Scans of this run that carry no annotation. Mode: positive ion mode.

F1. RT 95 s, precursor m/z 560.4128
masses = np.array([162.957, 209.119, 261.218, 282.203, 305.244, 403.233, 437.198, 501.238, 502.344, 507.438, 518.327, 525.378, 525.454, 540.310, 543.380, 543.404, 543.438, 560.410])
heights = np.array([7.8, 4.0, 4.5, 5.0, 5.3, 8.7, 5.8, 51.3, 6.6, 4.4, 9.0, 5.0, 3.2, 3.7, 7.2, 10.4, 5.5, 100.0])

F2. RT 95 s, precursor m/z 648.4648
masses = np.array([133.086, 165.100, 177.109, 184.072, 271.188, 305.244, 343.248, 349.278, 357.253, 357.275, 441.288, 491.290, 518.319, 527.362, 587.426, 613.430, 631.443, 648.468])
heights = np.array([1.0, 1.0, 2.2, 2.5, 1.4, 2.0, 2.4, 1.0, 1.0, 1.8, 1.3, 1.4, 2.1, 5.8, 1.5, 14.0, 13.4, 100.0])

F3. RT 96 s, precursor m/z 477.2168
masses = np.array([117.011, 147.021, 165.030, 183.041, 229.004, 379.104, 417.173, 435.173, 477.220])
heights = np.array([4.3, 5.9, 10.4, 17.5, 52.1, 8.3, 4.2, 100.0, 72.3])

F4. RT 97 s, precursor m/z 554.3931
masses = np.array([184.073, 478.330, 496.340, 554.395])
heights = np.array([12.2, 8.0, 100.0, 14.8])

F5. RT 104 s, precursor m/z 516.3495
masses = np.array([261.216, 315.188, 327.292, 359.204, 359.220, 413.248, 445.387, 457.284, 481.423, 499.329, 499.360])
heights = np.array([4.1, 4.5, 6.8, 7.0, 5.0, 6.0, 4.1, 6.9, 5.5, 100.0, 34.0])

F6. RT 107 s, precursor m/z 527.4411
masses = np.array([59.062, 186.072, 339.297, 386.286, 445.188, 468.299, 469.334, 485.256, 486.289, 491.320, 492.364, 509.279, 509.346, 510.342, 510.377, 510.419, 525.780, 527.441])
heights = np.array([15.4, 0.9, 1.0, 0.9, 3.1, 6.3, 1.7, 1.9, 3.3, 2.5, 1.2, 1.2, 1.0, 2.0, 2.4, 2.2, 1.2, 100.0])

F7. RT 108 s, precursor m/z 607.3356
masses = np.array([59.063, 184.074, 309.132, 327.231, 329.255, 487.311, 522.359, 549.330, 549.384, 554.435, 571.444, 572.413, 572.436, 572.457, 589.454, 590.452, 607.340])
heights = np.array([6.1, 13.4, 3.4, 3.2, 5.5, 4.8, 58.3, 3.2, 2.8, 2.9, 2.7, 8.2, 9.3, 2.3, 8.5, 12.2, 100.0])

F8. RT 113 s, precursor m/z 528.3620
masses = np.array([59.063, 104.111, 133.081, 134.089, 161.020, 177.109, 219.056, 327.203, 328.208, 329.208, 339.290, 469.291, 475.388, 487.205, 487.315, 493.410, 511.403, 528.366])
heights = np.array([2.8, 2.3, 3.2, 1.4, 2.0, 2.1, 2.0, 2.6, 7.8, 5.3, 2.7, 27.4, 1.4, 26.4, 7.4, 3.4, 9.5, 100.0])

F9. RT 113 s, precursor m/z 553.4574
masses = np.array([59.063, 88.113, 201.162, 224.173, 279.158, 293.211, 313.249, 321.245, 493.329, 510.273, 517.419, 518.438, 535.357, 535.388, 535.436, 536.327, 536.410, 553.459])
heights = np.array([14.9, 4.8, 1.2, 1.2, 1.8, 2.3, 1.0, 1.0, 2.4, 1.9, 3.1, 5.6, 1.9, 10.8, 2.8, 0.6, 3.2, 100.0])

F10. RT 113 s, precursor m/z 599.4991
masses = np.array([59.062, 319.196])
heights = np.array([6.4, 100.0])

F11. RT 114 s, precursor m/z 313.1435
masses = np.array([91.056, 149.023, 205.084, 220.124, 235.149, 239.071, 313.147])
heights = np.array([80.6, 100.0, 21.0, 21.9, 16.5, 4.1, 66.7])

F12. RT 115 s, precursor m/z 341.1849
masses = np.array([59.064, 95.083, 102.092, 152.063, 165.161, 167.141, 215.024, 226.082, 228.087, 229.035, 258.964, 281.176, 281.244, 309.234, 323.184, 323.292, 341.186])
heights = np.array([0.7, 1.5, 0.9, 2.9, 0.8, 2.0, 2.3, 1.9, 1.4, 0.9, 1.5, 1.6, 5.0, 2.2, 3.9, 3.4, 100.0])

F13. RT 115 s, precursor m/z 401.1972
masses = np.array([59.067, 319.195, 341.095, 341.187, 383.223, 383.271, 384.225, 384.345, 401.199])
heights = np.array([0.9, 19.8, 3.7, 13.2, 1.4, 1.4, 1.0, 1.4, 100.0])

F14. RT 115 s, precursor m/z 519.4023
masses = np.array([104.104, 104.111, 105.115, 119.084, 229.163, 313.261, 314.275, 391.279, 403.355, 459.247, 459.304, 460.249, 461.382, 465.380, 473.401, 483.398, 501.397, 519.402])
heights = np.array([1.5, 2.6, 1.6, 1.4, 3.7, 1.4, 2.5, 2.4, 2.0, 5.3, 2.2, 25.0, 1.7, 3.3, 1.8, 4.0, 19.9, 100.0])

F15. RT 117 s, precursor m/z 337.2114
masses = np.array([59.062, 279.099, 319.193, 320.293, 337.214])
heights = np.array([100.0, 7.2, 35.6, 16.3, 60.7])

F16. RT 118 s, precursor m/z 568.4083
masses = np.array([184.073, 492.345, 510.357, 568.411])
heights = np.array([10.3, 6.5, 100.0, 16.0])

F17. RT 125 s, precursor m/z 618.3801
masses = np.array([88.113, 531.275, 618.379])
heights = np.array([32.3, 2.4, 100.0])

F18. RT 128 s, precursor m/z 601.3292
masses = np.array([71.062, 531.253, 533.281, 541.318, 599.414, 601.329])
heights = np.array([14.2, 0.6, 0.7, 0.8, 1.4, 100.0])

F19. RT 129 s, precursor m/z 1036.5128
masses = np.array([397.201, 531.277, 548.302, 1036.515])
heights = np.array([5.4, 100.0, 48.5, 52.3])

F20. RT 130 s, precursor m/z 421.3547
masses = np.array([88.109, 164.928, 177.109, 195.117, 239.144, 279.221, 314.000, 314.021, 319.281, 320.239, 339.249, 361.222, 361.276, 377.244, 379.228, 380.280, 403.314, 403.358])
heights = np.array([10.0, 11.0, 11.4, 8.9, 64.9, 65.5, 14.6, 11.4, 11.5, 19.1, 37.4, 100.0, 28.4, 16.6, 39.5, 20.8, 33.1, 51.5])

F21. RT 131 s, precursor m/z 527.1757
masses = np.array([184.073, 454.127, 457.154, 471.119, 510.189, 527.172])
heights = np.array([3.5, 6.9, 4.3, 4.5, 50.8, 100.0])

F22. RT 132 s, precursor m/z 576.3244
masses = np.array([88.112, 119.084, 133.063, 263.128, 307.117, 397.203, 411.179, 433.152, 531.274, 535.361, 558.457, 558.478, 576.325])
heights = np.array([7.7, 5.6, 1.5, 1.8, 1.0, 2.1, 1.2, 0.8, 17.7, 0.8, 2.8, 1.3, 100.0])

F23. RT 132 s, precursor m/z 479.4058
masses = np.array([59.063, 235.175, 299.191, 359.194, 377.198, 378.201, 391.362, 401.338, 419.241, 426.357, 433.388, 443.320, 443.348, 443.395, 444.368, 461.383, 461.416, 462.179])
heights = np.array([69.4, 20.4, 96.1, 44.1, 25.8, 87.3, 26.3, 20.0, 51.1, 61.8, 20.8, 42.0, 66.5, 35.0, 42.1, 100.0, 75.0, 21.4])

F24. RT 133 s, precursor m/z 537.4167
masses = np.array([184.072, 269.144, 277.211, 279.221, 282.054, 287.170, 297.236, 348.311, 357.278, 389.341, 456.398, 466.374, 483.391, 484.390, 502.399, 519.387, 519.428, 520.407])
heights = np.array([27.7, 11.2, 12.2, 19.5, 13.1, 17.8, 12.6, 19.1, 16.6, 11.5, 12.5, 26.3, 34.3, 9.6, 83.8, 34.4, 33.8, 100.0])

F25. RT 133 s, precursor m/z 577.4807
masses = np.array([119.086, 185.114, 245.226, 263.236, 279.234, 357.349, 375.366, 391.358, 403.353, 428.744, 435.351, 463.377, 517.347, 523.451, 532.291, 541.456, 559.475, 577.477])
heights = np.array([1.6, 1.7, 1.4, 1.5, 2.1, 1.4, 2.4, 3.8, 1.7, 1.3, 2.0, 2.9, 1.4, 1.3, 1.5, 3.5, 20.6, 100.0])

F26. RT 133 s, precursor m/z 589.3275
masses = np.array([59.063, 531.276, 587.446, 589.329])
heights = np.array([22.3, 2.0, 1.4, 100.0])

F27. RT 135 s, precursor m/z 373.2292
masses = np.array([95.087, 284.266, 295.198, 332.277, 338.319, 355.216, 355.245, 356.290, 356.323])
heights = np.array([5.8, 6.7, 100.0, 5.6, 6.1, 18.8, 6.5, 9.4, 5.0])

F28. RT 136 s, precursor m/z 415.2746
masses = np.array([119.085, 295.195, 313.207, 355.217])
heights = np.array([4.9, 100.0, 4.9, 31.6])

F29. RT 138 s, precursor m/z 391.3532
masses = np.array([59.062, 149.024, 167.034, 279.163, 391.352])
heights = np.array([7.0, 100.0, 12.5, 4.4, 36.2])

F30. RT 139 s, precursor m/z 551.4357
masses = np.array([59.063, 119.083, 120.089, 184.070, 185.085, 238.169, 295.195, 309.123, 383.190, 487.274, 491.329, 515.452, 533.458, 534.290, 551.439])
heights = np.array([7.8, 6.0, 3.6, 6.3, 1.2, 1.4, 25.3, 2.0, 1.8, 1.5, 1.5, 2.3, 9.9, 26.9, 100.0])

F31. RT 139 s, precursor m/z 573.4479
masses = np.array([261.045, 295.150, 387.344, 453.183, 457.394, 473.359, 513.229, 513.318, 513.337, 514.293, 520.411, 537.423, 538.464, 541.393, 555.342, 555.431, 555.456, 573.447])
heights = np.array([2.0, 1.0, 1.3, 17.0, 1.8, 1.2, 5.3, 4.2, 2.2, 1.3, 1.0, 1.0, 1.0, 1.0, 3.0, 11.8, 6.0, 100.0])

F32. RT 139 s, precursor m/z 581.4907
masses = np.array([59.063, 293.205, 301.130, 301.143, 302.144, 302.217, 303.147, 303.176, 339.202, 369.340, 521.181, 521.273, 524.366, 546.378, 546.435, 563.475, 564.432, 581.485])
heights = np.array([5.2, 1.3, 7.3, 7.2, 15.9, 3.8, 13.9, 1.9, 1.4, 1.9, 1.7, 2.8, 3.9, 2.9, 4.0, 3.5, 1.2, 100.0])

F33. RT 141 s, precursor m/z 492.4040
masses = np.array([205.162, 214.253, 223.172, 251.198, 323.238, 363.175, 363.254, 411.100, 419.237, 429.373, 439.361, 457.154, 457.340, 457.373, 475.284, 475.306, 475.385, 475.431])
heights = np.array([4.9, 5.7, 14.6, 26.9, 5.3, 8.4, 7.4, 7.9, 4.5, 5.0, 57.2, 4.2, 5.2, 31.8, 5.3, 6.4, 100.0, 4.3])

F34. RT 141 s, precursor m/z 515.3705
masses = np.array([247.165, 265.177, 273.182, 291.190, 291.210, 293.205, 319.222, 411.165, 434.381, 434.412, 444.378, 462.400, 462.422, 479.414, 480.392, 480.419, 498.435, 515.370])
heights = np.array([13.7, 19.5, 11.3, 6.4, 2.1, 2.1, 1.5, 3.8, 1.3, 1.9, 2.2, 4.4, 4.0, 1.4, 2.3, 2.5, 1.4, 100.0])

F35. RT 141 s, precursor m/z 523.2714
masses = np.array([59.063, 184.075, 185.079, 235.157, 263.257, 331.148, 333.281, 385.332, 403.211, 463.309, 469.405, 487.395, 487.414, 491.371, 505.327, 505.431, 506.363, 523.272])
heights = np.array([14.2, 7.3, 2.0, 2.2, 2.3, 1.8, 1.8, 1.9, 9.3, 2.9, 8.1, 3.2, 3.2, 2.1, 2.2, 37.6, 11.1, 100.0])

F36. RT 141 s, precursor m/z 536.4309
masses = np.array([184.071, 223.170, 263.192, 277.219, 279.224, 281.052, 313.291, 329.281, 347.293, 369.276, 405.307, 478.197, 483.393, 501.396, 519.257, 519.399, 519.424, 525.383])
heights = np.array([10.5, 14.8, 8.4, 6.7, 8.7, 10.2, 9.1, 15.2, 24.7, 6.7, 11.6, 13.7, 14.6, 41.7, 6.6, 100.0, 21.2, 6.6])

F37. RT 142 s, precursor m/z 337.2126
masses = np.array([59.063, 279.094])
heights = np.array([100.0, 7.5])

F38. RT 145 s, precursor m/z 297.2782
masses = np.array([121.031, 149.024, 150.027, 205.090, 206.089, 247.239, 256.265, 265.255, 279.233, 280.166, 297.279])
heights = np.array([4.9, 100.0, 92.8, 11.6, 22.0, 9.1, 29.1, 9.6, 15.1, 38.1, 16.6])

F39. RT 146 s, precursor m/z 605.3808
masses = np.array([301.141, 321.209, 322.215, 323.217, 327.227, 442.324, 488.287, 547.356])
heights = np.array([58.1, 14.9, 20.5, 13.5, 100.0, 4.5, 9.8, 28.6])

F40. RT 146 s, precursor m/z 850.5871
masses = np.array([465.236, 487.281, 546.355, 568.338, 850.592])
heights = np.array([12.8, 9.0, 48.4, 5.4, 100.0])

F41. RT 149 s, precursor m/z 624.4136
masses = np.array([59.063, 184.071, 344.247, 387.332, 395.303, 504.322, 524.367, 553.449, 564.299, 564.323, 566.469, 571.463, 589.451, 589.483, 607.289, 607.431, 607.492, 624.418])
heights = np.array([11.7, 2.8, 1.2, 1.7, 1.8, 6.7, 4.8, 1.6, 1.6, 1.6, 2.1, 2.4, 4.1, 4.8, 4.9, 2.7, 7.1, 100.0])

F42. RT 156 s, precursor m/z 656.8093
masses = np.array([525.174, 527.190, 581.245, 582.243, 583.249, 637.305, 639.312, 640.316, 648.292, 654.336, 656.809])
heights = np.array([4.8, 7.9, 27.6, 7.5, 34.5, 91.2, 100.0, 10.8, 4.2, 13.4, 28.0])

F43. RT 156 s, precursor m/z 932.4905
masses = np.array([581.240, 637.307, 654.332, 932.482])
heights = np.array([10.6, 100.0, 62.4, 17.8])

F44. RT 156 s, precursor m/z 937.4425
masses = np.array([301.141, 659.286, 937.442])
heights = np.array([36.0, 93.3, 100.0])

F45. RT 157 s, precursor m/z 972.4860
masses = np.array([581.244, 637.306, 638.309, 654.333, 972.482])
heights = np.array([13.3, 100.0, 6.0, 34.2, 33.3])

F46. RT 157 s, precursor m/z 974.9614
masses = np.array([581.244, 637.305, 638.307, 654.332, 659.288, 660.290, 974.960])
heights = np.array([11.4, 100.0, 8.9, 23.7, 67.5, 4.7, 87.7])

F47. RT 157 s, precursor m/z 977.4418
masses = np.array([659.288, 660.291, 977.438])
heights = np.array([100.0, 10.1, 98.4])

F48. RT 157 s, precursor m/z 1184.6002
masses = np.array([397.201, 531.275, 548.299, 637.306, 1184.606])
heights = np.array([4.6, 100.0, 14.4, 6.2, 60.4])

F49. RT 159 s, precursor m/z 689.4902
masses = np.array([133.085, 184.076, 221.133, 357.337, 484.373, 504.311, 581.234, 581.264, 629.223, 629.398, 637.276, 637.312, 654.319, 654.354, 672.487, 680.979, 681.011, 689.495])
heights = np.array([1.9, 2.7, 1.6, 1.6, 1.5, 1.9, 3.5, 2.6, 2.5, 2.0, 4.0, 21.7, 3.7, 5.1, 3.3, 3.8, 1.8, 100.0])

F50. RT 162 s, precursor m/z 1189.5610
masses = np.array([553.259, 1189.559])
heights = np.array([88.3, 100.0])

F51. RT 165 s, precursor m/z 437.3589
masses = np.array([217.053, 235.060, 256.964, 261.043, 295.199, 377.127, 377.211, 378.125, 401.333, 405.309, 419.361, 420.253, 420.275, 437.361])
heights = np.array([1.9, 0.9, 0.8, 4.8, 0.7, 17.0, 1.7, 2.4, 1.2, 1.3, 2.1, 1.3, 1.8, 100.0])

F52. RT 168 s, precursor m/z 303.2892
masses = np.array([59.061, 89.067, 107.076, 138.965, 268.197, 285.168, 285.179])
heights = np.array([59.2, 44.7, 55.2, 14.0, 19.4, 100.0, 80.0])

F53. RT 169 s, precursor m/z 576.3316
masses = np.array([119.085, 133.064, 263.124, 280.155, 281.178, 307.117, 378.093, 397.204, 403.357, 434.340, 462.355, 476.378, 522.438, 531.279, 540.449, 558.462, 559.304, 576.334])
heights = np.array([17.1, 4.4, 5.5, 5.8, 3.8, 3.9, 3.1, 5.7, 5.2, 3.9, 4.7, 4.2, 7.7, 60.3, 13.8, 59.1, 4.5, 100.0])

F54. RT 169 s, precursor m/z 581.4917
masses = np.array([59.062, 186.159, 295.098, 301.134, 301.150, 302.140, 302.152, 303.125, 303.150, 332.262, 393.086, 525.181, 545.492, 546.456, 563.506, 564.456, 581.488])
heights = np.array([8.3, 2.1, 9.8, 3.2, 4.1, 12.0, 4.1, 1.8, 9.5, 1.9, 8.3, 7.2, 3.6, 5.5, 1.2, 4.9, 100.0])

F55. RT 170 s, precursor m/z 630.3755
masses = np.array([59.060, 100.114, 119.087, 263.130, 397.194, 531.275, 577.476, 595.417, 595.483, 613.451])
heights = np.array([5.9, 23.7, 19.0, 12.5, 4.1, 100.0, 7.4, 10.0, 20.0, 5.1])

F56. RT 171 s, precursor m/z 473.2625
masses = np.array([59.063, 88.113, 413.266, 456.372, 473.267])
heights = np.array([15.2, 2.4, 5.0, 0.9, 100.0])

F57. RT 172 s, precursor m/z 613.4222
masses = np.array([219.175, 279.230, 280.234, 297.246, 298.248, 315.258, 316.254, 335.126, 392.362, 405.373, 406.378, 553.257, 560.476, 578.486, 596.500, 613.431])
heights = np.array([2.7, 11.5, 11.7, 5.5, 4.3, 4.7, 4.2, 4.9, 3.7, 4.0, 9.8, 3.2, 16.7, 51.9, 52.0, 100.0])

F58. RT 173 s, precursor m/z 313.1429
masses = np.array([65.039, 91.056, 149.023, 170.125, 205.086, 281.244, 295.193, 296.198, 296.219, 313.147])
heights = np.array([9.7, 89.7, 100.0, 8.9, 27.7, 5.2, 5.3, 5.9, 4.7, 46.7])

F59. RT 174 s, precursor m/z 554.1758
masses = np.array([207.030, 223.063, 267.000, 281.052, 297.084, 355.071, 371.103, 519.138, 537.153, 554.181])
heights = np.array([6.7, 20.9, 14.5, 18.9, 5.4, 61.5, 100.0, 5.5, 8.6, 30.1])

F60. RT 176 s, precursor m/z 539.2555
masses = np.array([107.049, 131.084, 159.079, 175.013, 184.071, 185.073, 231.079, 253.125, 261.110, 279.235, 373.107, 483.175, 483.199, 504.416, 521.433, 522.424, 522.451, 539.253])
heights = np.array([3.2, 3.2, 25.0, 8.4, 3.2, 2.2, 8.6, 5.2, 3.3, 2.0, 3.4, 3.0, 11.3, 6.2, 1.7, 6.8, 3.0, 100.0])

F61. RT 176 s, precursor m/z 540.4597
masses = np.array([159.081, 160.084, 175.018, 237.191, 251.203, 387.334, 423.408, 451.380, 459.435, 469.397, 469.418, 484.197, 487.401, 487.427, 489.069, 505.425, 523.438, 540.459])
heights = np.array([12.0, 15.2, 8.5, 6.6, 16.7, 12.1, 5.8, 9.1, 14.2, 25.0, 5.4, 15.6, 9.3, 30.6, 6.3, 100.0, 65.5, 79.5])

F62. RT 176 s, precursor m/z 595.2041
masses = np.array([59.063, 279.226, 315.233, 317.115, 317.209, 321.273, 392.365, 405.369, 448.360, 450.387, 535.187, 542.465, 559.472, 560.476, 577.419, 577.481, 578.490, 595.202])
heights = np.array([17.7, 8.1, 5.6, 13.0, 5.2, 7.2, 13.0, 18.0, 8.6, 5.7, 8.3, 19.0, 25.8, 96.6, 5.4, 45.6, 60.9, 100.0])

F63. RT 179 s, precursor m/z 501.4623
masses = np.array([59.062, 111.094, 301.153, 369.346, 369.367, 369.393, 381.309, 483.304, 484.291, 484.340, 501.462])
heights = np.array([35.0, 4.8, 4.8, 61.6, 16.7, 5.3, 5.4, 8.1, 8.1, 18.2, 100.0])

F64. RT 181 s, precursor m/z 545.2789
masses = np.array([183.042, 229.002, 379.108, 435.170, 545.281])
heights = np.array([10.8, 27.0, 8.7, 100.0, 45.4])

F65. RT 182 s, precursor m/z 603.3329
masses = np.array([59.063, 183.041, 229.001, 305.269, 321.263, 323.277, 435.170, 543.366, 545.270, 545.362, 567.410, 585.449, 585.499, 603.335])
heights = np.array([4.1, 1.4, 2.0, 1.9, 1.5, 22.5, 9.8, 4.1, 3.0, 1.6, 1.1, 1.2, 5.6, 100.0])

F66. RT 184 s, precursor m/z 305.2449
masses = np.array([59.063, 113.056, 114.059, 116.059, 158.006, 161.127, 175.156, 222.978, 232.072, 287.253, 305.249])
heights = np.array([2.4, 2.8, 1.1, 1.6, 0.6, 1.9, 1.3, 3.7, 1.5, 2.5, 100.0])

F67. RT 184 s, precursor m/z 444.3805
masses = np.array([59.062, 185.115, 279.235, 309.216, 310.208, 323.234, 324.225, 363.362, 377.339, 381.380, 384.253, 391.344, 395.317, 409.359, 409.375, 427.352, 427.374, 444.381])
heights = np.array([31.6, 2.4, 1.9, 2.7, 3.9, 2.4, 1.3, 2.7, 2.6, 10.2, 1.5, 1.3, 4.1, 4.6, 5.0, 1.7, 4.9, 100.0])

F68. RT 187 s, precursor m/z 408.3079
masses = np.array([113.132, 149.022, 167.035, 221.185, 250.173, 261.154, 279.162, 307.254, 367.287, 390.241, 391.284, 408.312])
heights = np.array([4.0, 100.0, 18.6, 4.6, 7.3, 9.5, 22.6, 10.3, 18.2, 6.3, 82.4, 26.8])

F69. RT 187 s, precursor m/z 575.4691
masses = np.array([149.022, 150.029, 205.086, 206.090, 279.159, 279.239, 280.164, 387.355, 389.348, 417.352, 461.368, 475.378, 511.462, 539.445, 557.375, 557.456, 558.468, 575.463])
heights = np.array([8.5, 3.6, 5.7, 1.7, 9.5, 1.4, 8.9, 1.2, 1.2, 1.4, 1.0, 2.2, 1.1, 3.1, 1.3, 18.8, 1.4, 100.0])

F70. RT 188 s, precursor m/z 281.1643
masses = np.array([149.023, 150.026, 151.028, 205.088, 206.091, 207.092, 281.165])
heights = np.array([52.4, 79.3, 100.0, 5.3, 5.1, 15.5, 21.8])

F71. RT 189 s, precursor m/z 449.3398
masses = np.array([59.062, 104.993, 213.010, 243.021, 307.243, 315.222, 315.245, 367.284, 389.261, 408.248, 431.359, 431.383, 449.345])
heights = np.array([33.5, 4.2, 3.0, 8.6, 4.1, 3.8, 2.5, 49.2, 17.8, 2.1, 2.2, 2.8, 100.0])

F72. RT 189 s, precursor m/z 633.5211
masses = np.array([59.062, 335.177, 339.261, 353.196, 353.258, 573.263, 615.439, 615.470, 615.498, 616.153, 616.181, 616.414])
heights = np.array([37.2, 10.3, 7.8, 31.4, 23.8, 10.1, 10.5, 10.5, 10.5, 34.5, 100.0, 26.2])

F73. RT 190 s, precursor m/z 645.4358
masses = np.array([301.142, 367.281, 613.443, 645.444])
heights = np.array([100.0, 14.8, 7.1, 41.4])

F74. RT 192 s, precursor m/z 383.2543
masses = np.array([301.142, 323.226, 341.237, 383.255])
heights = np.array([6.2, 91.8, 4.6, 100.0])

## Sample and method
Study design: Plasma from bariatric weight loss clinic patients with different glycemic status (normoglycemic, pre-diabetic, diabetic) and with or without neuropathy was profiled by untargeted metabolomics. The design allows comparing glycemic groups and neuropathy status.
Sample: run type: pooled QC; method: reversed-phase LC-MS positive mode QTOF
Title: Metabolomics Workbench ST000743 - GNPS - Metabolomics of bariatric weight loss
